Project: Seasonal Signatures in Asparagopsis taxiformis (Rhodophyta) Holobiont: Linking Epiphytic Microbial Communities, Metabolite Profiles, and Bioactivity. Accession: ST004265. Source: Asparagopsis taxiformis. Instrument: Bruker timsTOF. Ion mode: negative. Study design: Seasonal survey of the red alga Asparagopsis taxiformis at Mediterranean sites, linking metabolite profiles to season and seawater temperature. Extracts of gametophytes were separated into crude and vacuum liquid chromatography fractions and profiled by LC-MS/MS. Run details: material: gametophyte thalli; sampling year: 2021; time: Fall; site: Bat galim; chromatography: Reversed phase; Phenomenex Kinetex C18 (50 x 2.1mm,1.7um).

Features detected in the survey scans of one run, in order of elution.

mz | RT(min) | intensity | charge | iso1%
218.8888 | 0.51 | 1.6e4 | - | -
390.7505 | 0.51 | 1.6e4 | - | -
344.7805 | 0.51 | 1.6e4 | - | -
488.6680 | 0.51 | 1.6e4 | - | -
252.9002 | 0.51 | 1.4e4 | - | -
326.8532 | 0.51 | 1.4e4 | - | -
270.8435 | 0.51 | 1.4e4 | - | -
160.9648 | 0.51 | 1.4e4 | - | -
140.9192 | 0.51 | 1.3e4 | - | -
142.9171 | 0.51 | 1.3e4 | - | -
169.0144 | 0.51 | 1.3e4 | - | -
330.8110 | 0.51 | 1.3e4 | - | -
164.9194 | 0.51 | 1.3e4 | - | -
113.0244 | 0.51 | 1.3e4 | - | -
320.8444 | 0.51 | 1.2e4 | - | -
150.9224 | 0.51 | 1.2e4 | - | -
218.9126 | 0.51 | 1.2e4 | - | -
342.8677 | 0.51 | 1.2e4 | - | -
156.0062 | 0.51 | 1.2e4 | - | -
412.7355 | 0.51 | 1.2e4 | - | -
346.7596 | 0.51 | 1.2e4 | - | -
330.8483 | 0.51 | 1.2e4 | - | -
332.8090 | 0.51 | 1.1e4 | - | -
344.8432 | 0.51 | 1.1e4 | - | -
148.9243 | 0.51 | 1.1e4 | - | -
202.8985 | 0.51 | 1.1e4 | - | -
248.9228 | 0.51 | 1.1e4 | - | -
204.8965 | 0.51 | 1.1e4 | - | -
149.0092 | 0.51 | 1.1e4 | - | -
406.6784 | 0.51 | 1.1e4 | - | -
246.9253 | 0.51 | 1.0e4 | - | -
338.8726 | 0.51 | 1.0e4 | - | -
166.9172 | 0.51 | 1.0e4 | - | -
240.8332 | 0.51 | 1.0e4 | - | -
406.7588 | 0.51 | 9.8e3 | - | -
464.7678 | 0.51 | 9.7e3 | - | -
322.8416 | 0.51 | 9.5e3 | - | -
206.9299 | 0.51 | 9.5e3 | - | -
101.0244 | 0.51 | 9.4e3 | - | -
282.8251 | 0.51 | 9.4e3 | - | -
197.0092 | 0.51 | 9.2e3 | - | -
176.9194 | 0.51 | 8.9e3 | - | -
115.0401 | 0.51 | 8.9e3 | - | -
346.8421 | 0.51 | 8.8e3 | - | -
192.9144 | 0.51 | 8.8e3 | - | -
178.9173 | 0.51 | 8.8e3 | - | -
442.6796 | 0.51 | 8.7e3 | - | -
208.9279 | 0.51 | 8.7e3 | - | -
438.6681 | 0.51 | 8.6e3 | - | -
486.6704 | 0.51 | 8.6e3 | - | -
308.8264 | 0.51 | 8.5e3 | - | -
468.7650 | 0.51 | 8.5e3 | - | -
183.0299 | 0.51 | 8.2e3 | - | -
234.9070 | 0.51 | 8.1e3 | - | -
318.8466 | 0.51 | 8.1e3 | - | -
117.0193 | 0.51 | 8.0e3 | - | -
286.8211 | 0.51 | 7.9e3 | - | -
187.0247 | 0.51 | 7.9e3 | - | -
386.8552 | 0.51 | 7.8e3 | - | -
111.0088 | 0.51 | 7.6e3 | - | -
268.8456 | 0.51 | 7.6e3 | - | -
404.6807 | 0.51 | 7.6e3 | - | -
125.0245 | 0.51 | 7.5e3 | - | -
362.7513 | 0.51 | 7.5e3 | - | -
250.9021 | 0.51 | 7.4e3 | - | -
175.0248 | 0.51 | 7.3e3 | - | -
272.8415 | 0.51 | 7.3e3 | - | -
296.8229 | 0.51 | 7.1e3 | - | -
188.9052 | 0.51 | 7.1e3 | - | -
200.8781 | 0.51 | 7.0e3 | - | -
498.7345 | 0.51 | 7.0e3 | - | -
400.7698 | 0.51 | 7.0e3 | - | -
236.9228 | 0.51 | 7.0e3 | - | -
153.0193 | 0.51 | 6.7e3 | - | -
211.0253 | 0.51 | 6.6e3 | - | -
408.6764 | 0.51 | 6.5e3 | - | -
372.8374 | 0.51 | 6.4e3 | - | -
292.7644 | 0.51 | 6.2e3 | - | -
324.7543 | 0.54 | 2.5e5 | - | -
326.7522 | 0.54 | 2.4e5 | - | -
322.8080 | 0.54 | 8.6e4 | - | -
322.7564 | 0.54 | 8.2e4 | - | -
328.7502 | 0.54 | 7.6e4 | - | -
340.7493 | 0.54 | 6.8e4 | - | -
342.7473 | 0.54 | 6.7e4 | - | -
228.8329 | 0.54 | 6.3e4 | - | -
101.0973 | 0.54 | 5.6e4 | - | -
366.7646 | 0.54 | 5.4e4 | - | -
368.7625 | 0.54 | 5.3e4 | - | -
226.8348 | 0.54 | 3.2e4 | - | -
344.7422 | 0.54 | 3.1e4 | - | -
230.8310 | 0.54 | 3.1e4 | - | -
252.7518 | 0.54 | 3.0e4 | - | -
250.7537 | 0.54 | 3.0e4 | - | -
286.7396 | 0.54 | 2.9e4 | - | -
171.0662 | 0.54 | 2.6e4 | - | -
338.7512 | 0.54 | 2.4e4 | - | -
181.0538 | 0.54 | 2.3e4 | - | -
266.8176 | 0.54 | 2.2e4 | - | -
173.0817 | 0.54 | 2.2e4 | - | -
370.7606 | 0.54 | 2.0e4 | - | -
364.7668 | 0.54 | 1.9e4 | - | -
284.7413 | 0.54 | 1.6e4 | - | -
296.7996 | 0.54 | 1.6e4 | - | -
252.8331 | 0.54 | 1.6e4 | - | -
288.7377 | 0.54 | 1.5e4 | - | -
346.7783 | 0.54 | 1.4e4 | - | -
129.0557 | 0.54 | 1.3e4 | - | -
378.7469 | 0.54 | 1.3e4 | - | -
376.7489 | 0.54 | 1.2e4 | - | -
394.7601 | 0.54 | 1.2e4 | - | -
290.8163 | 0.54 | 1.2e4 | - | -
396.7578 | 0.54 | 1.1e4 | - | -
350.7519 | 0.54 | 1.1e4 | - | -
302.8336 | 0.54 | 1.1e4 | - | -
190.8964 | 0.54 | 1.1e4 | - | -
298.7973 | 0.54 | 1.1e4 | - | -
408.7574 | 0.54 | 1.1e4 | - | -
248.7559 | 0.54 | 1.0e4 | - | -
192.8944 | 0.54 | 9.6e3 | - | -
294.8018 | 0.54 | 9.0e3 | - | -
310.8252 | 0.54 | 9.0e3 | - | -
254.8308 | 0.54 | 8.7e3 | - | -
516.6785 | 0.54 | 8.1e3 | - | -
300.8352 | 0.54 | 8.0e3 | - | -
288.8545 | 0.54 | 7.4e3 | - | -
250.8351 | 0.54 | 7.3e3 | - | -
496.7363 | 0.54 | 7.3e3 | - | -
280.8040 | 0.54 | 7.1e3 | - | -
518.5911 | 0.54 | 7.0e3 | - | -
268.8279 | 0.54 | 7.0e3 | - | -
414.8492 | 0.54 | 6.7e3 | - | -
444.6767 | 0.54 | 6.6e3 | - | -
320.7395 | 0.54 | 6.5e3 | - | -
514.6807 | 0.54 | 6.4e3 | - | -
384.8395 | 0.54 | 6.4e3 | - | -
414.6834 | 0.54 | 6.2e3 | - | -
402.8493 | 0.57 | 4.2e4 | - | -
404.8474 | 0.57 | 2.3e4 | - | -
400.8515 | 0.57 | 2.2e4 | - | -
198.8400 | 0.57 | 1.1e4 | - | -
520.5888 | 0.57 | 1.0e4 | - | -
522.5869 | 0.57 | 9.5e3 | - | -
178.9350 | 0.57 | 7.4e3 | - | -
180.9330 | 0.57 | 7.2e3 | - | -
346.7383 | 0.60 | 5.6e4 | 1 | 6
200.8379 | 0.60 | 2.0e4 | - | -
202.8359 | 0.60 | 1.0e4 | - | -
302.7888 | 0.60 | 8.9e3 | - | -
350.7342 | 0.63 | 1.8e4 | - | -
172.8832 | 0.65 | 1.1e4 | - | -
356.8442 | 0.68 | 1.8e4 | - | -
358.8420 | 0.68 | 9.6e3 | - | -
354.8462 | 0.70 | 1.0e4 | - | -
215.8487 | 0.74 | 8.0e3 | - | -
168.9465 | 0.77 | 2.8e4 | - | -
170.9436 | 0.77 | 1.9e4 | - | -
230.8487 | 0.77 | 8.9e3 | - | -
214.8938 | 0.83 | 4.9e5 | 1 | 4
212.8961 | 0.83 | 3.6e5 | 1 | 5
184.8832 | 0.83 | 6.4e3 | - | -
298.7401 | 0.85 | 8.9e3 | - | -
258.8437 | 0.91 | 2.8e6 | 1 | 4
256.8457 | 0.91 | 1.4e6 | 1 | 4
120.9117 | 0.91 | 3.3e4 | - | -
118.9138 | 0.91 | 3.2e4 | - | -
112.9858 | 1.00 | 1.1e4 | - | -
217.0033 | 1.11 | 2.0e4 | 1 | 9
121.0295 | 1.61 | 6.6e3 | - | -
246.9263 | 3.84 | 1.7e4 | 1 | 10
274.8207 | 3.97 | 6.7e3 | - | -
320.7593 | 4.57 | 6.8e3 | - | -
322.7572 | 4.59 | 7.1e3 | - | -
438.7304 | 4.61 | 7.6e3 | 1 | 27
246.9251 | 4.63 | 2.0e4 | 1 | 9
406.7595 | 4.63 | 1.4e4 | - | -
408.7575 | 4.63 | 1.4e4 | - | -
304.9320 | 4.72 | 2.2e4 | 1 | 11
426.7508 | 4.74 | 6.6e3 | - | -
179.0351 | 4.76 | 1.9e4 | 1 | 10
184.8229 | 4.76 | 6.6e3 | - | -
236.9421 | 4.82 | 7.7e3 | - | -
180.8271 | 4.86 | 7.2e3 | - | -
209.1549 | 4.88 | 8.9e3 | - | -
253.1448 | 4.88 | 7.1e3 | - | -
328.7232 | 4.90 | 3.9e4 | 1 | 5
326.7254 | 4.90 | 3.4e4 | 1 | 4
324.7276 | 4.90 | 9.9e3 | - | -
182.8250 | 5.02 | 1.2e4 | - | -
430.8287 | 5.02 | 9.2e3 | - | -
402.8335 | 5.08 | 2.0e4 | 1 | 9
570.6899 | 5.10 | 3.1e4 | 1 | 13
568.6917 | 5.10 | 2.1e4 | 1 | 14
516.6790 | 5.26 | 1.1e4 | - | -
514.6810 | 5.26 | 8.5e3 | - | -
518.6774 | 5.26 | 7.9e3 | - | -
372.6730 | 5.31 | 9.6e4 | 1 | 4
162.8411 | 5.31 | 4.1e4 | - | -
376.6690 | 5.31 | 1.7e4 | - | -
239.0779 | 5.31 | 1.7e4 | 1 | 17
160.8431 | 5.33 | 8.6e4 | - | -
370.6750 | 5.35 | 6.8e4 | 1 | 4
158.8452 | 5.35 | 4.4e4 | - | -
368.6771 | 5.35 | 1.7e4 | - | -
508.6891 | 5.37 | 1.1e4 | - | -
510.6871 | 5.37 | 8.0e3 | - | -
506.6911 | 5.39 | 7.9e3 | - | -
418.2000 | 5.44 | 4.6e4 | 1 | 26
333.2109 | 5.44 | 3.1e4 | 1 | 22
422.7357 | 5.44 | 9.4e3 | 1 | 36
482.6733 | 5.47 | 4.6e4 | 1 | 9
480.6755 | 5.47 | 2.8e4 | 1 | 9
486.6698 | 5.47 | 8.4e3 | - | -
478.6779 | 5.47 | 8.0e3 | - | -
293.1761 | 5.49 | 1.2e5 | 1 | 19
236.1056 | 5.49 | 4.5e4 | 1 | 15
221.1549 | 5.49 | 2.5e4 | 1 | 16
544.6744 | 5.49 | 1.8e4 | 1 | 10
268.8283 | 5.49 | 1.0e4 | - | -
157.1234 | 5.49 | 1.0e4 | - | -
164.0718 | 5.52 | 2.6e4 | 1 | 9
492.5941 | 5.54 | 4.7e4 | 1 | 6
490.5961 | 5.54 | 2.3e4 | - | -
496.5900 | 5.54 | 2.0e4 | - | -
257.9426 | 5.58 | 9.3e3 | - | -
442.6784 | 5.61 | 7.2e3 | - | -
444.6761 | 5.61 | 6.2e3 | - | -
282.8438 | 5.63 | 7.0e3 | - | -
357.9935 | 5.65 | 1.2e4 | 1 | 15
240.8332 | 5.65 | 7.9e3 | - | -
418.6785 | 5.67 | 1.1e4 | - | -
416.6805 | 5.67 | 7.9e3 | - | -
400.6679 | 5.69 | 4.4e4 | 1 | 5
398.6698 | 5.69 | 3.0e4 | - | -
498.6038 | 5.69 | 1.1e4 | - | -
500.6031 | 5.69 | 9.9e3 | - | -
396.6719 | 5.69 | 9.1e3 | - | -
420.6764 | 5.69 | 7.5e3 | - | -
404.6637 | 5.69 | 7.4e3 | - | -
540.6792 | 5.71 | 2.3e4 | 1 | 11
538.6812 | 5.71 | 1.7e4 | 1 | 11
195.1392 | 5.74 | 8.0e3 | - | -
239.1292 | 5.74 | 6.9e3 | - | -
676.6314 | 5.76 | 3.0e4 | 1 | 15
674.6334 | 5.76 | 1.7e4 | - | -
680.6276 | 5.76 | 1.6e4 | - | -
298.9200 | 5.76 | 8.4e3 | - | -
300.9182 | 5.76 | 7.6e3 | - | -
540.5803 | 5.78 | 1.3e5 | 1 | 6
538.5824 | 5.78 | 9.2e4 | 1 | 6
536.5843 | 5.78 | 2.2e4 | - | -
544.5769 | 5.78 | 2.0e4 | - | -
528.6792 | 5.78 | 1.8e4 | - | -
526.6809 | 5.78 | 1.2e4 | - | -
530.6769 | 5.78 | 1.2e4 | - | -
624.6487 | 5.83 | 1.1e4 | 1 | 35
662.5981 | 5.86 | 9.7e3 | - | -
660.6000 | 5.86 | 9.6e3 | - | -
576.6807 | 5.86 | 7.3e3 | - | -
448.6540 | 5.88 | 1.5e4 | - | -
446.6557 | 5.88 | 1.4e4 | - | -
584.6238 | 5.88 | 1.3e4 | - | -
582.6260 | 5.88 | 1.3e4 | - | -
402.7648 | 5.88 | 7.3e3 | - | -
484.6890 | 5.88 | 6.7e3 | - | -
404.7629 | 5.88 | 6.4e3 | - | -
586.6212 | 5.88 | 6.3e3 | - | -
630.6114 | 5.88 | 6.3e3 | - | -
544.6548 | 5.92 | 9.5e3 | - | -
542.6576 | 5.92 | 7.3e3 | 1 | 42
546.6525 | 5.92 | 6.9e3 | - | -
648.5998 | 5.94 | 2.1e4 | 1 | 13
652.5965 | 5.94 | 9.9e3 | - | -
276.9369 | 5.96 | 1.2e4 | - | -
646.6021 | 5.96 | 1.1e4 | - | -
610.6200 | 6.07 | 1.9e4 | 1 | 11
608.6227 | 6.07 | 1.1e4 | - | -
171.1391 | 6.07 | 1.0e4 | - | -
614.6164 | 6.07 | 9.2e3 | - | -
448.7706 | 6.07 | 7.7e3 | - | -
450.7686 | 6.07 | 6.8e3 | - | -
530.6949 | 6.07 | 6.3e3 | - | -
361.2420 | 6.09 | 6.4e4 | 1 | 22
195.1390 | 6.09 | 3.8e4 | 1 | 14
239.1289 | 6.09 | 1.0e4 | - | -
646.4862 | 6.11 | 3.6e4 | - | -
648.4839 | 6.11 | 3.4e4 | - | -
644.4879 | 6.11 | 1.8e4 | - | -
650.4817 | 6.11 | 1.6e4 | - | -
218.9314 | 6.11 | 1.4e4 | - | -
277.1447 | 6.11 | 9.7e3 | - | -
834.4495 | 6.11 | 6.6e3 | - | -
604.6759 | 6.14 | 2.8e4 | 1 | 28
602.6780 | 6.14 | 2.1e4 | 1 | 39
572.5025 | 6.16 | 1.5e4 | - | -
574.5006 | 6.16 | 1.1e4 | - | -
570.5049 | 6.16 | 1.1e4 | - | -
732.9393 | 6.16 | 9.1e3 | 1 | 26
194.0823 | 6.16 | 8.3e3 | - | -
412.6676 | 6.16 | 6.3e3 | - | -
640.5289 | 6.18 | 9.2e3 | - | -
642.5262 | 6.18 | 7.0e3 | - | -
638.5308 | 6.18 | 6.7e3 | - | -
460.6712 | 6.21 | 6.3e4 | 1 | 7
458.6733 | 6.21 | 4.6e4 | 1 | 8
456.6752 | 6.21 | 1.1e4 | - | -
464.6666 | 6.21 | 1.1e4 | - | -
316.8315 | 6.21 | 1.0e4 | - | -
672.5193 | 6.23 | 9.6e3 | - | -
592.5929 | 6.23 | 9.6e3 | - | -
670.5211 | 6.23 | 6.8e3 | - | -
674.5164 | 6.23 | 6.6e3 | - | -
662.6817 | 6.25 | 3.1e4 | 1 | 28
660.6839 | 6.25 | 2.0e4 | 1 | 40
590.5953 | 6.25 | 1.1e4 | - | -
618.4912 | 6.25 | 6.6e3 | - | -
620.4898 | 6.25 | 6.3e3 | - | -
326.9064 | 6.28 | 1.1e5 | 1 | 10
324.9085 | 6.28 | 5.5e4 | 1 | 11
235.1219 | 6.28 | 1.6e4 | - | -
153.1285 | 6.28 | 1.3e4 | - | -
221.1549 | 6.28 | 1.2e4 | - | -
284.8595 | 6.28 | 8.4e3 | - | -
197.1184 | 6.28 | 7.6e3 | - | -
622.5176 | 6.32 | 8.8e3 | - | -
624.5155 | 6.32 | 7.0e3 | - | -
620.5202 | 6.32 | 7.0e3 | - | -
188.9395 | 6.36 | 1.3e4 | - | -
638.6368 | 6.36 | 7.3e3 | 1 | 35
682.5862 | 6.38 | 3.8e4 | 1 | 34
680.5885 | 6.38 | 2.0e4 | 1 | 56
686.5825 | 6.38 | 1.7e4 | 1 | 15
228.9320 | 6.40 | 6.6e3 | - | -
636.5632 | 6.45 | 6.5e3 | - | -
223.1341 | 6.47 | 4.1e4 | 1 | 14
277.1841 | 6.51 | 6.8e3 | - | -
804.4391 | 6.53 | 8.4e3 | - | -
806.4371 | 6.55 | 7.6e3 | - | -
124.9243 | 6.60 | 1.1e4 | - | -
126.9220 | 6.60 | 9.1e3 | - | -
138.9401 | 6.60 | 7.0e3 | - | -
527.2529 | 6.60 | 6.3e3 | - | -
140.9379 | 6.60 | 6.2e3 | - | -
473.0728 | 6.63 | 1.4e4 | 1 | 20
471.0748 | 6.63 | 6.4e3 | - | -
328.9220 | 6.65 | 8.2e4 | 1 | 10
445.1867 | 6.65 | 4.6e4 | 1 | 28
326.9240 | 6.65 | 4.3e4 | 1 | 12
265.1083 | 6.65 | 6.9e3 | - | -
265.1481 | 6.67 | 9.4e3 | - | -
485.0466 | 6.67 | 9.0e3 | - | -
483.0480 | 6.67 | 8.2e3 | - | -
162.8411 | 6.67 | 7.1e3 | - | -
238.7537 | 6.70 | 4.6e4 | - | -
240.7517 | 6.70 | 4.6e4 | - | -
586.5186 | 6.70 | 1.8e4 | - | -
424.6675 | 6.70 | 1.6e4 | - | -
236.7557 | 6.70 | 1.5e4 | - | -
160.8430 | 6.70 | 1.5e4 | - | -
588.5162 | 6.70 | 1.4e4 | - | -
584.5206 | 6.70 | 1.4e4 | - | -
242.7497 | 6.70 | 1.3e4 | - | -
422.6699 | 6.70 | 1.2e4 | - | -
426.6658 | 6.70 | 1.0e4 | - | -
344.7596 | 6.70 | 8.2e3 | - | -
898.3632 | 6.70 | 7.4e3 | - | -
158.8449 | 6.70 | 7.2e3 | - | -
346.7573 | 6.70 | 6.6e3 | - | -
379.2490 | 6.70 | 6.4e3 | - | -
276.7995 | 6.78 | 1.3e4 | - | -
512.6844 | 6.78 | 6.6e3 | - | -
269.2125 | 6.80 | 1.4e4 | - | -
726.5282 | 6.80 | 7.5e3 | - | -
728.5265 | 6.80 | 7.1e3 | - | -
646.6027 | 6.80 | 6.4e3 | - | -
211.1340 | 6.83 | 8.9e4 | 1 | 12
258.8437 | 6.83 | 3.3e4 | - | -
167.1441 | 6.83 | 2.4e4 | - | -
804.4395 | 6.83 | 1.9e4 | - | -
806.4375 | 6.83 | 1.9e4 | - | -
256.8457 | 6.83 | 1.6e4 | - | -
260.8419 | 6.83 | 1.6e4 | - | -
154.0636 | 6.83 | 1.4e4 | - | -
802.4416 | 6.83 | 1.3e4 | - | -
808.4356 | 6.83 | 1.1e4 | - | -
286.7398 | 6.83 | 6.7e3 | - | -
317.2159 | 6.85 | 5.7e4 | 1 | 19
646.7389 | 6.88 | 9.6e3 | - | -
724.4500 | 6.91 | 4.6e4 | 1 | 8
372.7542 | 6.91 | 4.0e4 | - | -
374.7519 | 6.91 | 3.8e4 | - | -
562.5997 | 6.91 | 3.7e4 | 1 | 9
402.7472 | 6.91 | 3.6e4 | - | -
400.7490 | 6.91 | 3.4e4 | - | -
286.8388 | 6.91 | 3.0e4 | - | -
722.4516 | 6.91 | 2.7e4 | - | -
320.8232 | 6.91 | 2.6e4 | 1 | 13
728.4454 | 6.91 | 2.5e4 | - | -
216.8331 | 6.91 | 2.2e4 | - | -
560.6017 | 6.91 | 2.1e4 | - | -
